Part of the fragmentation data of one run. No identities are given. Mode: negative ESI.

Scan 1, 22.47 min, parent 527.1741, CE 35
mz|INTENSITY [%]
245.9812|78
331.2388|33
359.0233|46
366.1691|77
394.0101|68
398.1235|23
428.7942|24
436.4148|42
467.2749|52
484.2028|29
506.1127|25
510.4093|29
511.4252|63
518.3573|100

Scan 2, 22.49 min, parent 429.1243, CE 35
mz|INTENSITY [%]
149.0916|5
167.1534|3
199.1396|3
297.1144|8
306.8107|3
333.0026|3
339.2138|32
341.1149|9
345.2311|3
383.2390|100
385.0701|10
385.8302|5
400.6926|3
410.9492|11

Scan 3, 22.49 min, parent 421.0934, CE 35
mz|INTENSITY [%]
170.9380|3
191.0748|3
259.0305|7
333.2049|100
375.0547|4
403.2329|4

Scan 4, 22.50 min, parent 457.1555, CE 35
mz|INTENSITY [%]
164.9664|28
259.1497|52
269.1260|24
270.8146|24
291.2737|21
297.2037|78
355.2295|58
369.1923|44
371.9927|20
393.2057|46
412.9211|61
414.9286|70
416.3199|32
441.4615|100

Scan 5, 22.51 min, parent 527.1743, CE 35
mz|INTENSITY [%]
189.0584|18
204.9928|20
341.0943|9
361.0117|36
397.2650|13
413.0723|10
449.1148|19
453.2617|33
467.3328|47
483.1730|23
485.1583|100
499.1547|36
510.8908|87

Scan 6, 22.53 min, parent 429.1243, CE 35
mz|INTENSITY [%]
138.9388|5
167.0750|10
240.9739|3
249.1639|3
267.0190|10
297.0935|5
313.1680|2
339.2709|32
341.1613|17
347.3953|2
383.2122|100
384.9216|4
411.1152|14

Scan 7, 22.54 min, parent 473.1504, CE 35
mz|INTENSITY [%]
237.1340|13
259.0655|16
290.1525|14
309.1039|21
341.1476|32
387.2397|14
401.2964|17
406.8816|11
410.8425|24
427.0182|100
429.1013|29
430.3890|10
453.1549|28
455.0262|66

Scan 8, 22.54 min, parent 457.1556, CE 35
mz|INTENSITY [%]
190.9564|60
297.2884|15
310.9156|13
327.0919|15
340.2098|16
343.3357|23
354.9641|48
385.3062|26
393.0109|50
395.1753|70
397.3253|15
413.1139|13
441.0956|100
442.3744|26

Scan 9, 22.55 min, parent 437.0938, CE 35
mz|INTENSITY [%]
243.8662|14
257.1657|17
301.3665|8
308.1084|8
309.0626|12
319.1431|26
333.1113|17
346.2313|9
349.1066|8
361.2547|15
390.9532|100
394.1382|9
398.9239|11
419.2263|32

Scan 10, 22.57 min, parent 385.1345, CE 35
mz|INTENSITY [%]
339.1610|5
340.2236|27
341.1487|100

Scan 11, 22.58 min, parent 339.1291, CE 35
mz|INTENSITY [%]
100.9912|3
112.9746|2
161.0057|7
162.0860|4
207.0772|100
208.1047|61
233.9484|2
293.0875|3
295.9809|2

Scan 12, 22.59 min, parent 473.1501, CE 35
mz|INTENSITY [%]
340.9869|100
342.1199|23
343.1823|7
356.2901|4
382.8880|5
389.2343|4
391.1906|7
399.1255|7
409.1186|3
426.9240|32
429.1322|10
429.8574|4
453.1584|30
455.1579|37

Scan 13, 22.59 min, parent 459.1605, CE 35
mz|INTENSITY [%]
150.9567|20
223.8914|18
297.2426|27
309.1253|15
339.0114|40
341.1855|60
342.0873|71
362.8351|20
374.9531|100
382.9821|25
397.8667|15
399.3286|27
415.2715|41
440.9164|95

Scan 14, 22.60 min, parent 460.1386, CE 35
mz|INTENSITY [%]
165.9358|7
224.1664|9
225.8208|5
331.9719|7
342.2578|100
371.3199|8
380.4607|10
401.3962|39
414.1494|84
432.7995|12
437.9606|77
441.8225|12

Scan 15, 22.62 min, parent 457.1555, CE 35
mz|INTENSITY [%]
157.1423|27
205.1183|47
280.9837|34
289.0910|22
339.1627|100
341.0362|30
364.9733|48
381.4047|21
394.8525|29
437.1248|29
439.9596|40

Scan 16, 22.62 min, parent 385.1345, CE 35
mz|INTENSITY [%]
339.1840|8
340.2841|100

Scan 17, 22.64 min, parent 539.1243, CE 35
mz|INTENSITY [%]
199.0467|14
256.9957|35
273.2134|20
301.0260|14
377.2519|17
383.2798|39
407.3340|13
409.2736|31
421.0179|100
447.2147|24
448.7537|17
493.3178|21
495.5728|15
503.4127|21

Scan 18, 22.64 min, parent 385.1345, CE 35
mz|INTENSITY [%]
339.3116|5
340.4167|24
341.1691|100

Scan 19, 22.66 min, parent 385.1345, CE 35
mz|INTENSITY [%]
339.1852|100

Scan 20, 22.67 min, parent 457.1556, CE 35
mz|INTENSITY [%]
271.0012|52
277.3309|53
302.8901|21
337.0365|68
339.2991|58
365.1768|29
367.3683|24
369.9230|14
399.4032|54
411.8909|28
413.2456|21
421.2836|28
439.2585|100

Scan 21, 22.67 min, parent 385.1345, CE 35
mz|INTENSITY [%]
298.1098|2
339.4206|12
340.1899|100

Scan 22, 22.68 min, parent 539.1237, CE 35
mz|INTENSITY [%]
173.0285|29
179.0656|20
199.0538|90
365.3439|21
383.1646|32
405.2603|30
419.8937|27
421.0385|100
435.3755|29
449.1675|34
493.0180|58
501.5152|24
519.3497|20
521.3173|20

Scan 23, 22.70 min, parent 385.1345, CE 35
mz|INTENSITY [%]
339.1881|100

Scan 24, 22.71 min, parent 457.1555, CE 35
mz|INTENSITY [%]
294.9218|13
323.0662|13
365.3934|12
367.1586|18
373.1274|12
412.7779|16
421.2683|78
439.3238|100

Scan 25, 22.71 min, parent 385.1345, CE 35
mz|INTENSITY [%]
339.1652|10
340.1817|100

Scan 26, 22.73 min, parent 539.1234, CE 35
mz|INTENSITY [%]
199.1950|39
333.2260|27
351.1061|69
382.9984|57
421.0826|100
449.2390|22
450.1973|22
455.2961|44
491.5179|20
493.4884|30
495.2109|39
503.2365|34
519.1835|26
521.4536|28

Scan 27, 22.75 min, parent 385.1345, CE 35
mz|INTENSITY [%]
339.1542|100

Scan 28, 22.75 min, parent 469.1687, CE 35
mz|INTENSITY [%]
299.0247|7
305.0909|8
309.2719|4
337.3151|5
339.1972|83
369.2030|8
371.2700|5
383.9210|2
385.0279|81
405.2402|3
406.0143|2
423.1108|100
437.2429|12
451.2397|10

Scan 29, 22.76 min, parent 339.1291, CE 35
mz|INTENSITY [%]
161.0231|11
161.9418|3
207.0638|100
208.1299|72
232.9876|3
234.1442|3
294.0638|4

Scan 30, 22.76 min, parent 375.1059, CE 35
mz|INTENSITY [%]
257.0619|4
270.9734|2
329.0036|2
331.1202|10
339.1754|100
357.0091|6

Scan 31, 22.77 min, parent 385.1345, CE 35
mz|INTENSITY [%]
339.2227|4
340.3632|24
341.1931|100

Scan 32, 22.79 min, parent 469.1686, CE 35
mz|INTENSITY [%]
145.1236|4
279.1859|3
287.3385|4
289.0544|12
339.3594|50
370.9410|2
385.0376|84
408.9867|3
421.4480|3
422.9749|100
425.2444|7
425.8964|2
441.9405|21
450.8056|11

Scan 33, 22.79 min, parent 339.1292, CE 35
mz|INTENSITY [%]
101.0066|3
112.9973|3
159.0346|2
161.0602|10
162.0694|7
207.0530|100
208.1249|96
293.1837|2
294.0472|3
296.1049|2
297.0096|2

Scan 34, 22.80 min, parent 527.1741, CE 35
mz|INTENSITY [%]
186.9958|18
278.9796|18
319.1069|21
356.3709|25
359.1420|99
409.2903|16
438.9567|31
467.7301|21
475.5157|39
480.8981|33
483.1207|100
486.5128|25
507.4421|18
509.4278|44

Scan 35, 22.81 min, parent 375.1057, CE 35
mz|INTENSITY [%]
257.0084|3
271.0511|3
275.1232|3
287.1059|4
329.0699|2
331.1594|3
339.1678|100
357.1570|2

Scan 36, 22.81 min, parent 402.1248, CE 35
mz|INTENSITY [%]
258.1613|24
272.1713|15
278.0982|14
284.1130|60
313.8829|11
329.9853|28
340.0719|50
355.9364|24
358.1038|100
364.0656|30
383.7428|67
384.3711|23

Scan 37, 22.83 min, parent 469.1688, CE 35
mz|INTENSITY [%]
277.0622|5
339.2523|100
361.8511|5
384.2997|11
385.0368|50
385.6983|5
394.7369|6
406.9688|28
422.9653|65
433.2280|8

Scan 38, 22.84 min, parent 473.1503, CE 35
mz|INTENSITY [%]
132.9195|13
256.9913|13
287.1400|18
312.9447|12
323.2739|43
341.2807|41
342.1696|11
343.0982|59
383.0400|100
426.9348|65
429.0197|40
453.3098|76
454.5048|25
455.3242|34

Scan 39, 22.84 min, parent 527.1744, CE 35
mz|INTENSITY [%]
341.2038|20
359.0504|100
363.2900|27
395.0521|99
395.9382|22
431.2431|17
439.0528|100
443.3611|33
480.2424|38
482.7994|29
483.4138|29
490.7413|17
496.9965|26
509.0579|99

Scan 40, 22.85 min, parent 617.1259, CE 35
mz|INTENSITY [%]
257.0432|19
269.0823|2
275.1410|23
291.2736|4
307.0786|9
309.1747|100
341.0965|38
469.1447|3
486.9722|25
526.6558|2
599.2921|3

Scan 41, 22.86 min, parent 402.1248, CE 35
mz|INTENSITY [%]
252.7297|38
257.8398|11
274.2403|47
279.8296|26
283.9326|30
288.1028|26
296.1845|15
307.0144|25
317.9291|43
339.1151|17
356.0663|83
356.9783|22
358.2247|11
383.9010|100

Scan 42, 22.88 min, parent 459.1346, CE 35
mz|INTENSITY [%]
226.2826|16
270.7636|22
287.9758|50
310.8264|25
312.2854|19
325.0233|36
325.9384|35
344.3333|17
360.0278|19
363.2165|17
390.2177|25
413.1444|49
421.1724|34
441.1790|100

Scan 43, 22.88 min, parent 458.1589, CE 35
mz|INTENSITY [%]
172.9334|30
287.9302|59
295.8130|15
325.8015|14
327.1336|17
339.2362|51
392.3320|50
397.1408|14
411.8424|41
414.0338|100
414.8100|42
422.0012|35
423.1470|31
435.5312|35

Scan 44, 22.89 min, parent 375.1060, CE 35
mz|INTENSITY [%]
257.2901|2
270.8583|3
329.2234|4
330.9942|2
339.2173|100

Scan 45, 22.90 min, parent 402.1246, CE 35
mz|INTENSITY [%]
137.1364|23
148.1591|3
173.9862|23
340.1870|30
355.9070|100
358.2821|18
384.0889|42

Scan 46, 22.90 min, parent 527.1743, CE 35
mz|INTENSITY [%]
339.2179|24
359.0675|49
363.1019|60
395.1885|72
397.0539|33
416.8059|39
431.0599|34
455.5251|22
475.1089|36
480.8881|49
483.1342|100
493.3310|45
508.7386|36
509.4384|59

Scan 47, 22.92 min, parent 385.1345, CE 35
mz|INTENSITY [%]
339.1594|3
340.3578|30
341.1848|100

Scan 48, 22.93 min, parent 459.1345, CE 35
mz|INTENSITY [%]
237.0199|20
287.1706|30
297.3154|37
312.9801|54
326.9380|78
354.9581|41
363.1016|61
375.0868|100
383.1624|59
412.9211|63
415.2903|23
421.1365|39
441.0598|37
442.0544|30

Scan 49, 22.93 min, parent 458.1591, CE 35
mz|INTENSITY [%]
268.0416|10
288.0697|91
296.1054|11
297.7513|20
303.1362|13
308.1460|70
326.2098|14
342.4107|11
363.3437|21
413.3195|24
414.1721|53
420.1642|100
426.3858|9
440.4356|79

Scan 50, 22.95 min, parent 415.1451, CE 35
mz|INTENSITY [%]
339.1497|7
369.1903|100
371.2518|5
397.0084|2

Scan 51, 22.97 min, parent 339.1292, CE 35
mz|INTENSITY [%]
161.0659|8
207.0638|100

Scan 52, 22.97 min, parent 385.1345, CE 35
mz|INTENSITY [%]
339.2048|3
340.3051|24
341.1896|100

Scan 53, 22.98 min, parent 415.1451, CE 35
mz|INTENSITY [%]
339.2140|2
369.2713|100
371.2592|3

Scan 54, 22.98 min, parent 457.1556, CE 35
mz|INTENSITY [%]
190.8011|32
203.1679|16
276.9348|21
297.1100|21
327.1129|38
339.2553|41
344.9323|28
365.2219|33
375.2299|75
378.8421|26
413.1788|78
414.8915|76
423.0756|54
441.4464|100

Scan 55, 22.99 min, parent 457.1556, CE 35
mz|INTENSITY [%]
276.8946|19
286.0771|32
288.1018|100
340.2409|18
368.0708|43
378.3176|73
383.9851|36
412.2894|22
414.0640|16
422.1757|44
423.3777|13
426.3773|35
438.2665|20
441.0807|15

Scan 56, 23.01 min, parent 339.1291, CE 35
mz|INTENSITY [%]
161.0153|8
207.0464|100

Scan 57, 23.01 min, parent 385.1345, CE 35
mz|INTENSITY [%]
339.3578|5
340.2957|29
341.1922|100

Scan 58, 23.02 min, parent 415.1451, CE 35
mz|INTENSITY [%]
369.1797|100

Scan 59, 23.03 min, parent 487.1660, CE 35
mz|INTENSITY [%]
147.1584|100
226.8102|12
282.9395|21
316.8380|15
323.3124|24
339.2907|79
350.8887|12
376.1366|18
397.4092|9
424.2979|39
429.3741|10
439.4480|27
440.9325|14
468.9239|100

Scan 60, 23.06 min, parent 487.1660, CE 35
mz|INTENSITY [%]
147.0325|35
191.0782|6
239.1659|17
304.9729|22
342.4066|13
369.1345|13
389.1669|12
397.0823|7
441.2921|59
443.0340|21
449.3829|11
457.3468|10
467.1060|38
469.1092|100

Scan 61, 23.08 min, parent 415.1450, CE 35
mz|INTENSITY [%]
354.0821|2
370.1283|100
372.1158|4

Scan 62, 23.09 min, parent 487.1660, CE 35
mz|INTENSITY [%]
147.0361|100
164.8863|9
283.0323|17
339.3085|6
343.1858|11
352.9384|5
355.1874|13
375.1826|21
389.0448|16
397.2906|10
427.2082|15
441.3020|8
450.6609|9
469.3798|50

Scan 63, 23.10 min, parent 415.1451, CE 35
mz|INTENSITY [%]
369.1544|7
370.2109|100
372.1742|2

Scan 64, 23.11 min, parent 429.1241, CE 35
mz|INTENSITY [%]
148.8927|3
339.2647|21
341.3450|12
383.0498|100
411.1801|5

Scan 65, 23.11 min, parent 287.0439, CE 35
mz|INTENSITY [%]
96.9547|61
155.1004|5
180.8546|10
223.2064|4
241.0123|100
242.8096|6

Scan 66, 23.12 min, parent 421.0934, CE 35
mz|INTENSITY [%]
170.9685|5
259.0966|6
333.0863|100

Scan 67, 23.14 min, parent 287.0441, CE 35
mz|INTENSITY [%]
96.9070|67
180.9780|14
241.0735|100
243.0042|2

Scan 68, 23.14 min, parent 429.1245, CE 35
mz|INTENSITY [%]
307.2269|2
339.2291|7
341.2148|5
383.1491|100
410.8908|2

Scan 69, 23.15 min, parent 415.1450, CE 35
mz|INTENSITY [%]
370.2328|100
372.1353|10

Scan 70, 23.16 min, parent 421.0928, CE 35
mz|INTENSITY [%]
170.8289|7
191.0760|3
259.0511|5
333.0999|100
375.1396|2
377.0717|2
402.9086|4

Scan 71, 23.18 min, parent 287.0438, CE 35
mz|INTENSITY [%]
96.8861|61
143.0830|2
180.9487|16
214.9962|3
241.0078|100
243.1396|8
269.1985|2

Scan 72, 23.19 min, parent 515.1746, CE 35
mz|INTENSITY [%]
175.1560|21
192.9831|18
321.2966|18
339.3177|12
349.1634|27
367.3296|10
371.1619|23
387.2399|7
397.8647|23
399.2258|54
443.3334|18
469.2411|42
481.1470|11
497.1285|100

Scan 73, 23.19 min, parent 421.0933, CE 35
mz|INTENSITY [%]
170.8731|6
259.0685|8
333.1664|100
403.2690|2

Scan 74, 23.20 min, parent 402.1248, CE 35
mz|INTENSITY [%]
138.9731|24
173.0509|10
243.2099|16
247.1595|29
273.1935|7
285.0469|36
319.0987|50
335.1108|14
345.1531|32
357.0677|21
359.1909|100
384.9376|45
387.0646|9
388.1742|15

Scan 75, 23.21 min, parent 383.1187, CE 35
mz|INTENSITY [%]
112.9594|28
114.9057|13
130.9095|7
175.0380|21
247.0709|5
263.1256|21
299.0523|5
305.2249|5
321.2837|8
323.2518|12
337.1968|53
339.1652|21
341.1991|46
365.1974|100

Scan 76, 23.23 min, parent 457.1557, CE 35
mz|INTENSITY [%]
152.0560|30
166.9723|19
171.0683|19
275.1105|22
281.1575|13
295.0958|33
364.2722|17
365.0788|7
395.3565|34
411.1241|91
412.9898|17
421.4440|25
429.8237|15
439.2366|100

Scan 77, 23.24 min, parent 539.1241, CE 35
mz|INTENSITY [%]
241.1168|21
377.3292|27
383.3035|100
386.8408|35
403.4628|46
405.1440|27
407.4830|27
417.3004|25
465.6882|22
470.9595|26
493.0726|33
495.2351|44
516.7696|33
521.2727|44

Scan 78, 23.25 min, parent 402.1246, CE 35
mz|INTENSITY [%]
202.8625|27
209.1782|20
254.7419|20
282.7852|18
284.9635|24
291.0332|24
303.0216|16
313.2643|28
331.0528|23
343.2686|15
356.9819|33
358.8831|26
385.1457|100
388.8033|15

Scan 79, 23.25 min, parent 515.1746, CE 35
mz|INTENSITY [%]
172.8296|12
284.9295|9
322.9038|7
341.0479|7
366.9883|5
381.2536|3
383.1862|8
391.4338|7
427.2497|17
441.3892|11
453.5273|8
471.4756|3
487.1457|10
497.3322|100

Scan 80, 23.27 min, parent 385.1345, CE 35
mz|INTENSITY [%]
339.1777|100

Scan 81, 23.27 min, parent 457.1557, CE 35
mz|INTENSITY [%]
191.1134|23
244.0405|15
329.2565|20
339.1139|100
341.2227|29
343.0407|16
369.2575|19
381.3660|17
385.0329|22
393.1464|15
411.1196|85
412.8976|14
421.2158|16
439.3686|36

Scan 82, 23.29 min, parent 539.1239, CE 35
mz|INTENSITY [%]
198.9866|70
341.2009|32
361.3365|30
365.1726|20
383.1173|73
409.4249|20
433.7484|28
437.3864|60
441.0579|45
493.2745|84
495.0345|45
501.2034|34
503.1303|100
521.3470|62

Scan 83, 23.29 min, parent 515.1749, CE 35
mz|INTENSITY [%]
174.8528|3
247.0430|3
338.9439|13
382.9092|8
399.3148|8
422.1611|15
439.1495|9
451.1825|7
469.4208|7
471.5403|17
473.3883|13
477.4124|4
497.2877|100

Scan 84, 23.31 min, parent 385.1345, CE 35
mz|INTENSITY [%]
339.1658|100

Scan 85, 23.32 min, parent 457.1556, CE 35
mz|INTENSITY [%]
325.3778|16
329.0262|14
335.0808|18
339.3411|72
341.2338|18
352.9907|42
356.0579|5
369.3085|46
371.9001|32
381.9512|20
411.0952|48
413.3505|16
421.2628|100
438.9525|10

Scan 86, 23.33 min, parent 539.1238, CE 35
mz|INTENSITY [%]
154.9321|17
198.8702|79
377.1096|19
383.4068|37
409.3081|33
421.0692|28
455.0009|58
465.3292|22
493.1406|32
495.3538|39
501.4404|100
503.3721|47
505.2109|34
521.4993|34

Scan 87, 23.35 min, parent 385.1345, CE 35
mz|INTENSITY [%]
339.1528|100

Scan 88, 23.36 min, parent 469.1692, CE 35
mz|INTENSITY [%]
177.0717|3
240.9014|4
307.6956|4
337.1309|20
339.2478|100
347.8448|3
376.7386|5
382.0243|3
383.1378|12
384.9753|68
422.9669|69
425.1927|14
450.3857|4
451.0405|17

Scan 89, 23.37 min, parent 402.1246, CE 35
mz|INTENSITY [%]
130.9530|20
281.2179|10
285.2360|21
305.2552|31
317.7154|18
319.0926|22
327.3913|22
328.3522|19
331.0122|30
345.3277|10
357.1924|52
359.0072|100
383.1268|38
385.2495|35

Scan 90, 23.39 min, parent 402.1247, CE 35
mz|INTENSITY [%]
139.0516|8
339.0058|7
356.0342|100
358.2196|12
359.0900|4

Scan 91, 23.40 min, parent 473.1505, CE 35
mz|INTENSITY [%]
229.2267|9
281.0810|6
288.1932|7
339.1598|34
341.2652|100
353.1378|7
383.0711|14
384.8626|11
389.2441|26
427.1020|52
430.6837|8
436.9556|15
453.1605|31
455.1842|48

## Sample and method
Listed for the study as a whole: Petroselinum crispum, blank sample
Instrument: LTQ-FT (Thermo Fisher Scientific)
This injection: organism: Petroselinum crispum; tissue: root; cultivar: Paramount; treatment: cultivation shelf grown, 15N labeled
Dataset: LC-MS analysis of parsley
Repository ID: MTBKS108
